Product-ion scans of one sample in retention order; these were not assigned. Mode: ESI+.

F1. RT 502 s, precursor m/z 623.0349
158.969 94
216.924 118
248.973 76
331.956 147
351.961 102
393.972 202
395.965 91
413.970 106
415.972 201
455.976 215
475.989 215
477.987 335
478.987 118
540.009 724
541.004 95
557.953 71
558.015 340
623.034 999

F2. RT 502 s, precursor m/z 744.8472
158.959 76
184.071 966
185.079 167
200.952 999
201.953 51
226.951 156
234.941 49
248.916 48
267.088 47
270.973 110
286.968 51
302.794 49
336.919 285
342.786 49
404.912 65
558.401 48

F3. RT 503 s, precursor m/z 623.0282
200.954 86
216.920 126
226.949 141
331.952 139
351.956 112
353.959 89
393.976 204
413.978 181
414.965 84
415.969 163
455.987 224
475.995 267
477.989 436
539.938 159
540.007 999
541.005 144
558.010 400
623.027 852

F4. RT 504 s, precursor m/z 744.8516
135.006 60
158.961 90
184.071 887
200.951 999
203.884 55
214.964 54
226.948 181
270.979 66
272.852 59
336.929 233
404.887 79
446.851 60
544.275 57
558.472 55
684.481 84

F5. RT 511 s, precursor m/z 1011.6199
135.004 94
158.965 112
200.952 211
216.922 65
226.950 359
270.981 168
288.145 52
310.939 74
336.934 59
362.911 56
368.888 55
420.892 52
436.876 82
468.829 55
472.895 75
809.657 59
810.596 121
1011.615 999

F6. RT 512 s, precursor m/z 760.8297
149.133 34
158.966 107
184.071 999
185.075 57
200.958 96
216.922 118
218.914 45
226.948 269
260.105 33
286.970 32
336.917 50
352.780 37
352.852 33
352.907 79
362.851 39
362.917 46
420.908 51
506.906 29

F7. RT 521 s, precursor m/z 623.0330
200.946 175
216.922 205
226.947 208
287.943 152
334.926 94
351.953 108
352.949 97
393.974 337
413.968 150
415.974 145
455.987 142
457.974 115
475.999 247
477.989 517
539.997 774
540.995 98
558.016 306
623.027 999

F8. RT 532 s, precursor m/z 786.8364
124.994 64
158.957 62
174.950 72
184.070 999
185.079 43
200.945 108
216.920 50
226.951 140
244.978 106
270.959 48
310.927 163
320.868 46
378.911 180
380.957 46
446.890 41
446.917 45
448.917 38
725.517 38

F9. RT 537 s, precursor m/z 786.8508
158.966 135
174.955 78
184.019 83
184.071 999
185.075 101
200.949 90
226.947 217
227.953 72
242.937 89
270.977 118
310.836 71
310.927 186
378.917 265
514.891 68
783.155 333
784.187 448
785.113 73
785.189 205

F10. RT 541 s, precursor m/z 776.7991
158.964 124
174.952 82
184.053 63
200.954 999
216.928 135
226.950 332
227.955 84
232.905 149
243.950 93
244.975 76
268.915 66
310.931 65
336.934 150
338.269 86
368.878 103
404.897 74
437.201 97
614.760 61

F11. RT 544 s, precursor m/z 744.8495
134.969 31
135.000 66
200.951 999
201.944 29
216.887 29
216.928 58
218.920 39
226.952 202
227.951 45
268.941 41
270.978 125
272.987 45
320.773 31
336.839 40
336.926 268
360.287 31
404.913 68
406.312 31

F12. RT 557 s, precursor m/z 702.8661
158.960 344
159.974 33
200.944 85
216.862 28
226.951 999
227.950 36
234.892 28
244.971 27
294.829 27
294.872 27
294.942 30
296.002 30
296.892 26
301.219 26
310.877 27
362.926 127
396.871 45
430.913 41

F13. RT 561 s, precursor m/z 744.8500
135.000 101
158.968 56
175.953 49
200.913 106
200.951 999
206.901 72
216.923 227
226.905 59
226.943 259
242.940 60
248.887 49
270.980 267
336.930 412
352.915 62
396.449 54
404.922 66
411.978 51
544.260 90

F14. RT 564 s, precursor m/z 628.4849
158.965 93
190.918 39
200.949 155
201.957 41
216.921 76
218.916 74
226.948 183
232.902 31
340.327 41
341.355 50
560.297 33
560.397 156
560.497 999
561.350 35
561.396 41
561.493 361
562.509 109

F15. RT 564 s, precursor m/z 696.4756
158.958 151
174.954 71
175.027 58
200.953 167
216.918 197
218.919 160
226.950 485
272.012 46
311.283 138
312.283 53
354.894 45
430.914 50
560.492 999
561.493 373
562.469 81
562.498 116
563.502 52
569.393 45

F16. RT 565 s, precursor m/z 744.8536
135.001 74
158.950 41
200.951 999
201.950 32
216.921 74
226.948 207
244.979 32
268.933 60
270.933 36
270.977 84
272.008 33
336.925 208
404.808 55
404.902 50
405.921 29
511.058 31
718.869 30
742.585 34

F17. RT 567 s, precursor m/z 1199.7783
158.962 12
159.001 13
215.018 12
226.951 61
294.943 22
336.906 12
344.856 14
404.905 13
420.865 17
430.909 31
488.840 13
556.872 14
558.814 12
668.872 13
792.772 12
881.874 12
1197.758 168
1199.769 999

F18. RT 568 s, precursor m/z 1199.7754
226.951 14
362.913 9
456.843 10
1197.653 14
1197.776 39
1199.776 999

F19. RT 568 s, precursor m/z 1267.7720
226.944 39
460.889 38
1197.751 41
1198.693 50
1199.494 99
1199.564 140
1199.782 999
1200.342 50
1200.482 41
1200.775 975
1201.112 38
1201.770 263
1202.677 50
1202.775 115
1267.773 54

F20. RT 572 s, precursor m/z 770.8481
134.997 41
158.961 242
200.940 115
216.921 33
226.951 999
227.954 72
244.983 32
294.933 145
362.933 134
430.865 40
430.910 124
488.290 56
498.889 32
767.102 68
767.155 188
768.139 224
769.094 46
769.153 173

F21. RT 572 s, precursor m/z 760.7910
158.963 393
184.072 185
200.951 380
216.921 488
218.917 265
226.900 94
226.951 999
285.004 122
294.947 65
299.038 82
352.900 188
354.876 67
355.034 74
355.068 70
356.055 95
362.919 116
404.909 84
420.872 89

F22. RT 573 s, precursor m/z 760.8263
158.961 268
184.075 132
200.943 156
216.921 509
218.913 93
223.061 134
225.038 69
226.949 999
252.871 62
285.003 62
294.940 171
299.059 161
300.058 85
336.931 88
352.895 154
355.075 167
362.932 73
420.869 116

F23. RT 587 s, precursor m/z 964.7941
158.960 209
200.951 160
216.910 131
218.911 123
226.894 102
226.950 999
227.952 106
228.955 95
270.968 118
284.920 106
352.897 284
354.892 84
362.916 174
420.885 235
422.888 169
430.909 184
488.883 199
556.867 87

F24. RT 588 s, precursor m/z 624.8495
158.958 161
159.961 51
162.040 67
200.946 173
216.919 293
218.918 88
226.908 99
226.947 299
340.343 67
352.893 62
393.971 80
455.988 98
477.984 91
540.007 198
558.004 64
621.917 100
622.026 999
623.020 224

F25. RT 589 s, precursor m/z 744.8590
135.001 141
189.049 62
200.949 999
216.925 84
226.946 252
268.931 90
268.965 50
270.903 54
270.975 320
336.924 411
346.182 51
362.922 50
404.916 136
465.191 57
685.397 110
685.448 100
686.436 161
687.395 58

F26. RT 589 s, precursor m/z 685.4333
685.433 999

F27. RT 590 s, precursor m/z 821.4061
134.994 28
158.964 35
200.948 31
216.923 56
226.948 135
294.913 20
344.863 25
559.537 23
685.268 80
685.438 999
686.330 43
686.435 393
687.375 32
687.436 100
688.445 48
727.471 25

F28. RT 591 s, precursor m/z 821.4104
158.962 105
200.952 84
216.918 128
218.919 51
226.945 194
270.972 35
282.280 37
342.865 42
378.904 36
412.853 47
420.874 49
685.280 49
685.437 999
686.309 46
686.435 432
687.397 66
687.448 57
726.461 62

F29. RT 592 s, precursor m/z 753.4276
134.996 82
200.956 104
216.917 160
218.925 104
226.907 95
226.948 448
243.935 89
270.979 63
326.942 67
362.918 91
430.902 63
685.306 77
685.346 134
685.435 999
686.431 442
687.440 173
709.388 80
711.379 58

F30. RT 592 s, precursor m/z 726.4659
685.434 999
686.303 22
686.437 492
687.442 130

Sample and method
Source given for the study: animalia
Mass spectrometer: maXis
Preparation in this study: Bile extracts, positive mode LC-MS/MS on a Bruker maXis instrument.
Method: positive mode LC-MS/MS, maXis
Material: bile
Data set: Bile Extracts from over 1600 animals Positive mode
